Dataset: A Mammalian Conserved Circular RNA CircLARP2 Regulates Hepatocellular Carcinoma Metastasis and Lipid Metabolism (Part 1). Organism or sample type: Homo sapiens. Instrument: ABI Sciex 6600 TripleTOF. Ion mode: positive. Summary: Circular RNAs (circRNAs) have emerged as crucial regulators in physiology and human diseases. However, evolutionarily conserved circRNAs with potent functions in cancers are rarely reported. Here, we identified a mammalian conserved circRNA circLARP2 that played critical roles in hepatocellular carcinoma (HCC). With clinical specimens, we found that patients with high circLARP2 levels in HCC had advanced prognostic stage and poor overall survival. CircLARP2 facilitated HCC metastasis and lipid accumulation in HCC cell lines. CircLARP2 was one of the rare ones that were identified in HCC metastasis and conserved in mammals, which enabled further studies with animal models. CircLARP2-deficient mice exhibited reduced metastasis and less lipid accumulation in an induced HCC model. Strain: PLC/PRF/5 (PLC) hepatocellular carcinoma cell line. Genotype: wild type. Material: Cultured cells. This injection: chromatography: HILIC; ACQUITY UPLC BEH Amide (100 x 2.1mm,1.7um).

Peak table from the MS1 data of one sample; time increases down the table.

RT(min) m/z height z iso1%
5.00 162.049 4.6e4 - -
5.00 226.044 4.6e4 1 23
5.00 940.993 3.2e4 1 25
5.01 265.111 1.6e5 1 14
5.01 858.992 6.2e4 1 22
5.01 122.070 5.0e4 - -
5.01 572.062 4.1e4 1 19
5.01 144.047 2.8e4 - -
5.01 390.050 2.5e4 - -
5.01 1022.993 2.4e4 1 26
5.02 586.020 5.5e4 1 19
5.02 176.008 3.3e4 - -
5.02 504.018 2.5e4 1 21
5.03 340.015 5.8e4 1 13
5.04 625.087 9.4e4 1 20
5.04 789.094 3.1e4 1 28
5.04 116.070 3.0e4 - -
5.04 871.098 2.4e4 1 28
5.05 324.040 7.5e5 1 9
5.05 160.034 4.0e5 1 5
5.05 652.050 2.0e5 1 20
5.05 734.051 1.6e5 1 20
5.05 816.055 1.1e5 1 22
5.05 325.041 6.6e4 - -
5.05 406.041 5.3e4 1 14
5.05 1062.061 4.2e4 1 31
5.05 543.084 3.7e4 1 22
5.05 707.088 3.4e4 1 31
5.07 570.049 5.3e5 1 17
5.07 488.045 2.5e5 1 14
5.07 898.058 1.0e5 1 27
5.07 379.080 9.0e4 1 15
5.07 980.061 5.4e4 1 33
5.07 242.035 5.1e4 1 9
5.08 829.534 3.1e4 1 14
5.08 870.538 3.0e4 1 17
5.11 351.000 3.7e5 - -
5.11 435.006 5.4e4 1 12
5.12 433.003 2.8e6 - -
5.13 584.029 1.2e5 1 17
5.13 338.017 1.0e5 1 10
5.13 666.030 9.2e4 1 17
5.13 748.031 8.4e4 1 25
5.13 830.034 5.0e4 1 24
5.13 420.021 4.7e4 - -
5.13 174.012 4.6e4 - -
5.13 912.041 4.6e4 1 29
5.13 852.018 3.2e4 1 19
5.13 688.010 3.2e4 1 21
5.13 994.035 3.0e4 1 29
5.13 770.015 2.5e4 1 27
5.13 524.008 2.4e4 - -
5.14 502.023 1.0e5 1 15
5.14 666.026 8.6e4 1 19
5.14 338.019 7.9e4 1 12
5.14 256.014 2.6e4 - -
5.14 606.003 2.5e4 - -
5.14 877.528 2.3e4 1 24
5.15 277.996 2.5e4 1 13
5.17 187.998 7.5e4 1 23
5.18 762.019 1.9e5 - -
5.18 720.514 2.9e4 1 14
5.18 602.035 2.6e4 - -
5.19 926.024 1.6e5 1 23
5.19 802.015 1.5e5 1 17
5.19 1130.026 7.7e4 - -
5.19 884.519 7.3e4 1 13
5.19 720.012 6.9e4 - -
5.19 843.518 6.9e4 1 14
5.19 1007.527 5.8e4 1 18
5.19 925.520 5.5e4 1 17
5.19 1130.528 5.0e4 1 18
5.19 1171.530 3.9e4 1 22
5.19 761.514 3.5e4 1 21
5.20 1171.030 1.7e5 - -
5.20 884.020 1.6e5 1 19
5.20 1008.028 1.3e5 1 29
5.20 966.021 1.2e5 1 27
5.20 1048.024 9.8e4 1 29
5.20 966.523 6.4e4 1 16
5.20 1048.527 5.0e4 1 18
5.20 1089.527 4.6e4 - -
5.21 763.019 5.0e4 1 19
5.22 679.013 1.8e6 - -
5.22 843.019 1.4e6 1 16
5.22 925.022 7.5e5 - -
5.22 1089.026 2.7e5 - -
5.22 854.997 2.4e4 - -
5.23 597.010 2.0e6 - -
5.23 516.007 5.3e5 - -
5.23 599.013 5.8e4 - -
5.23 690.990 2.5e4 1 22
5.25 1007.025 6.2e5 - -
5.25 1090.026 7.1e4 1 28
5.25 1172.031 6.0e4 - -
5.25 845.021 5.9e4 - -
5.25 638.010 2.3e4 - -
5.26 761.016 1.3e6 - -
5.26 680.015 2.5e5 1 23
5.26 802.515 6.3e4 1 13
5.27 515.007 5.4e6 - -
5.27 598.014 2.5e5 - -
5.27 517.009 1.1e5 1 19
5.29 434.007 2.5e5 - -
5.30 352.003 3.6e4 - -
5.31 268.999 5.1e6 1 4
5.32 186.995 2.2e6 - -
5.32 352.005 3.0e4 - -
5.32 456.960 2.9e4 - -
5.33 104.991 3.7e5 1 3
5.37 1112.984 3.9e4 1 32
5.37 731.992 2.8e4 1 17
5.37 772.994 2.5e4 - -
5.38 567.989 3.3e4 - -
5.38 608.988 2.3e4 - -
5.39 1030.983 5.3e4 1 34
5.39 649.989 2.9e4 - -
5.41 948.981 6.6e4 1 23
5.42 784.975 8.6e4 1 23
5.42 702.973 8.1e4 1 18
5.42 530.979 4.2e4 1 17
5.44 620.969 8.3e4 1 16
5.44 866.978 8.2e4 - -
5.46 456.964 5.3e4 1 11
5.46 374.961 4.4e4 1 10
5.46 284.971 4.3e4 1 9
5.47 292.958 1.1e5 1 6
5.47 538.965 8.4e4 1 14
5.47 226.986 3.1e4 - -
5.47 202.969 2.5e4 - -
5.48 128.953 9.2e4 1 2
5.48 265.111 2.3e4 - -
5.53 298.023 1.3e5 1 8
5.53 327.051 1.3e5 1 8
5.54 356.077 2.8e5 1 8
5.54 134.017 1.8e5 1 3
5.54 256.979 5.0e4 1 6
5.54 689.165 4.7e4 - -
5.54 578.134 4.4e4 1 17
5.54 234.996 3.1e4 - -
5.56 245.047 6.4e4 1 8
5.56 467.107 5.3e4 - -
5.56 335.093 4.1e4 1 12
5.56 285.039 3.8e4 1 7
5.56 509.129 3.4e4 - -
5.57 287.069 1.1e5 1 8
5.57 440.117 5.7e4 1 15
5.57 551.145 2.5e4 1 22
5.58 329.091 2.3e5 1 10
5.58 170.032 3.4e4 1 7
5.58 498.113 3.1e4 1 22
5.58 345.064 2.9e4 - -
5.58 651.163 2.4e4 - -
5.59 176.039 2.5e5 1 6
5.59 482.141 1.5e5 1 17
5.59 635.191 9.3e4 1 20
5.59 788.243 5.7e4 1 29
5.60 132.076 2.1e6 1 4
5.60 154.058 5.6e5 1 5
5.60 136.047 4.1e5 1 5
5.60 307.109 2.0e5 1 11
5.60 285.126 1.2e5 - -
5.60 90.054 1.1e5 1 6
5.60 263.144 6.0e4 1 12
5.60 460.158 4.3e4 1 18
5.60 438.176 4.3e4 1 19
5.61 416.196 2.3e4 1 17
5.67 337.144 2.8e4 - -
5.68 184.095 1.1e5 1 8
5.68 323.217 4.9e4 1 19
5.69 184.092 8.2e4 1 10
5.69 323.214 6.8e4 1 14
5.69 345.197 3.1e4 1 20
5.70 162.112 3.1e6 1 6
5.70 164.028 9.1e4 1 7
5.71 118.059 5.1e4 1 4
5.73 446.107 9.4e4 1 15
5.74 120.065 2.7e5 1 5
5.74 305.068 8.5e4 1 11
5.74 587.148 4.1e4 - -
5.74 146.090 2.8e4 1 8
5.74 336.093 2.4e4 1 26
5.75 74.059 1.5e5 1 3
5.75 102.054 1.2e5 1 6
5.75 146.092 2.8e4 1 8
5.77 335.094 2.9e5 1 10
5.77 351.067 1.6e5 1 10
5.77 334.136 2.4e4 - -
5.78 144.100 1.7e5 1 8
5.78 455.109 2.6e4 1 16
5.80 197.088 7.8e4 1 8
5.80 173.028 2.5e4 1 7
5.81 247.056 6.0e4 1 7
5.81 269.038 4.2e4 1 7
5.81 291.020 2.9e4 1 11
5.83 129.065 4.8e5 1 5
5.83 83.059 1.4e5 1 4
5.83 175.108 5.3e4 1 8
5.87 156.076 3.8e4 - -
5.87 184.072 2.9e4 1 7
5.89 283.126 3.7e4 - -
5.91 261.145 7.8e4 1 12
5.91 148.042 5.6e4 1 6
5.93 365.104 3.4e4 1 14
5.93 381.078 2.3e4 1 14
5.95 217.129 3.2e5 1 10
5.95 229.153 2.9e4 1 12
5.98 406.131 2.0e5 1 13
5.98 422.104 1.1e5 1 12
5.98 104.070 3.8e4 1 5
5.98 87.043 3.8e4 1 5
6.02 261.143 5.3e4 1 9
6.04 231.170 9.7e4 - -
6.04 188.035 2.8e4 1 6
6.05 241.153 6.7e4 1 15
6.09 146.116 2.0e6 1 7
6.14 422.102 2.9e4 - -
6.15 279.100 1.1e5 - -
6.15 170.092 8.5e4 - -
6.15 406.129 4.3e4 - -
6.15 124.086 3.5e4 1 8
6.15 467.132 2.8e4 1 17
6.15 483.107 2.7e4 - -
6.15 285.153 2.3e4 1 21
6.16 301.080 2.6e4 - -
6.16 217.155 2.4e4 1 20
6.19 160.132 3.1e5 1 9
6.20 281.095 7.3e4 - -
6.21 343.197 7.4e4 1 16
6.21 86.096 2.5e4 - -
6.22 104.106 2.2e5 1 8
6.22 772.306 5.0e4 1 27
6.22 665.741 2.6e4 2 51
6.23 258.109 1.0e7 1 7
6.23 515.211 1.5e6 1 17
6.23 794.295 6.0e5 1 26
6.23 553.165 1.1e5 1 18
6.23 1051.395 6.3e4 1 41
6.23 772.313 4.8e4 1 28
6.24 537.192 7.9e5 1 18
6.24 257.316 4.0e4 - -
6.24 810.268 4.0e4 1 41
6.27 291.118 6.3e4 1 13
6.27 361.207 5.7e4 1 18
6.27 539.197 3.1e4 1 17
6.29 249.053 7.3e4 1 15
6.33 280.092 1.9e6 1 7
6.33 296.065 4.1e5 1 9
6.33 311.123 6.8e4 1 20
6.33 192.075 3.0e4 1 8
6.34 221.017 4.9e4 - -
6.34 467.133 2.9e4 - -
6.35 203.052 3.3e5 1 8
6.35 247.127 6.9e4 1 12
6.35 457.141 3.1e4 1 18
6.35 198.084 2.9e4 - -
6.36 389.044 6.1e4 1 17
6.38 178.058 1.9e5 1 7
6.39 124.086 4.0e4 - -
6.39 260.025 3.3e4 1 7
6.41 170.092 1.5e5 1 9
6.41 367.064 4.3e4 1 17
6.41 517.126 3.7e4 1 17
6.42 238.044 1.5e5 1 5
6.42 216.063 1.3e5 1 6
6.42 734.101 7.2e4 1 15
6.42 971.137 5.9e4 1 22
6.42 497.063 4.5e4 1 12
6.42 750.073 2.9e4 1 18
6.42 254.018 2.7e4 - -
6.42 195.001 2.6e4 - -
6.42 987.110 2.6e4 1 26
6.44 198.052 3.3e4 1 8
6.44 332.145 2.5e4 1 14
6.49 365.103 2.6e4 1 15
6.50 636.082 3.6e4 1 26
6.53 361.181 7.6e4 1 15
6.59 212.051 2.5e4 - -
6.65 156.076 1.1e6 1 6
6.65 110.070 6.7e5 1 4
6.65 83.059 3.1e4 - -
6.66 148.059 6.2e5 1 5
6.66 130.049 4.0e5 1 4
6.66 102.054 6.9e4 1 5
6.67 84.043 2.4e5 1 4
6.67 198.037 2.3e4 - -
6.70 255.057 4.4e4 1 10
6.70 134.044 3.6e4 1 5
6.71 429.157 2.5e4 1 21
6.73 409.134 1.3e5 1 14
6.73 387.150 4.8e4 1 16
6.74 425.107 1.1e5 1 13
6.74 285.068 2.6e4 1 12
6.86 219.097 7.0e4 1 10
6.86 171.076 2.3e4 1 9
6.91 377.055 1.3e5 1 11
6.91 393.028 5.2e4 - -
6.91 227.113 3.4e4 1 12
6.92 355.072 2.6e5 1 10
7.00 584.157 3.0e4 1 22
7.02 249.107 1.3e5 1 9
7.02 568.184 1.2e5 1 19
7.09 205.081 1.5e5 1 7
7.09 227.063 3.3e4 1 10
7.09 130.049 2.7e4 1 5
7.12 245.112 3.4e5 1 8
7.21 231.097 6.1e4 1 10
7.26 298.052 6.6e4 1 11
7.26 564.048 3.6e4 1 18
7.26 345.104 2.4e4 1 15
7.27 664.115 1.5e6 1 20
7.27 542.067 3.9e5 1 15
7.27 524.056 2.3e5 1 17
7.27 428.033 5.6e4 1 14
7.29 332.562 2.6e5 2 21
7.29 123.054 1.4e5 1 7
7.29 262.103 5.4e4 1 10
7.29 232.083 3.3e4 1 14
7.29 136.060 2.3e4 1 6
7.33 138.054 5.9e5 1 7
7.33 608.087 5.7e5 1 14
7.33 335.072 3.3e5 1 8
7.33 168.064 2.5e5 1 7
7.33 405.008 1.2e5 1 10
7.33 371.143 5.0e4 1 16
7.33 96.044 4.6e4 1 5
7.33 809.009 4.1e4 1 20
7.33 630.067 3.2e4 1 25
7.33 422.033 2.4e4 1 16
7.34 204.086 7.9e5 1 8
7.34 186.075 6.5e5 1 7
7.34 126.054 7.1e4 1 7
7.35 407.165 5.5e5 1 15
7.35 144.065 2.2e5 1 6
7.36 426.989 4.6e4 1 12
7.41 489.112 6.6e4 - -
7.42 490.223 5.7e4 1 22
7.47 156.075 1.9e5 - -
7.47 110.070 1.1e5 - -
7.50 324.058 1.2e5 - -
7.50 346.039 4.0e4 - -
7.50 615.151 3.3e4 1 23
7.50 112.050 2.8e4 - -
7.50 729.398 2.5e4 3 98
7.52 348.069 5.2e5 1 9
7.52 307.058 4.9e4 1 12
7.54 247.093 3.5e4 1 12
7.55 405.008 2.4e5 1 11
7.55 422.034 4.1e4 - -
7.55 426.987 2.5e4 1 14
7.56 584.086 5.3e4 1 19
7.56 616.041 3.1e4 1 19
7.56 778.093 2.5e4 1 25
7.57 212.042 2.3e6 1 4
7.57 423.078 8.1e5 1 10
7.57 132.076 1.5e5 1 6
7.57 114.065 9.8e4 1 6
7.57 194.032 7.0e4 - -
7.57 195.015 2.9e4 1 7
7.57 469.102 2.3e4 1 23
7.58 559.101 2.6e4 - -
7.59 216.013 2.8e4 - -
7.61 277.138 3.3e4 1 15
7.61 180.087 3.2e4 1 10
7.66 234.086 1.2e5 1 12
7.66 123.055 3.9e4 1 7
7.71 444.029 2.7e4 - -
7.73 156.075 1.3e5 - -
7.73 284.052 8.1e4 1 8
7.73 110.070 7.6e4 - -
7.73 203.149 6.0e4 - -
7.73 324.045 2.8e4 - -
7.81 428.035 9.4e4 1 10
7.81 259.092 3.5e4 - -
7.83 277.103 2.6e5 1 9
7.83 198.026 6.2e4 - -
7.83 427.092 3.3e4 - -
7.85 245.076 1.1e5 1 10
7.85 263.086 5.1e4 1 12
7.87 506.097 3.6e4 1 22
7.87 291.129 2.6e4 1 13
7.88 484.116 7.9e5 1 16
7.88 334.124 1.8e5 1 12
7.88 292.982 1.4e5 1 5
7.88 310.008 6.8e4 1 6
7.88 176.994 6.1e4 1 7
7.88 249.072 3.8e4 - -
7.88 314.963 2.3e4 1 6
7.94 422.034 2.5e4 1 14
8.01 352.115 3.6e4 - -
8.03 405.008 1.0e5 1 9
8.04 389.129 5.3e4 1 13
8.04 507.998 3.6e4 1 15
8.04 72.080 3.1e4 1 6
8.04 223.074 2.9e4 - -
8.05 246.181 1.4e5 1 12
8.05 170.057 1.3e5 1 6
8.05 322.075 8.9e4 1 11
8.05 180.087 2.6e4 1 11
8.06 175.118 8.1e4 1 8
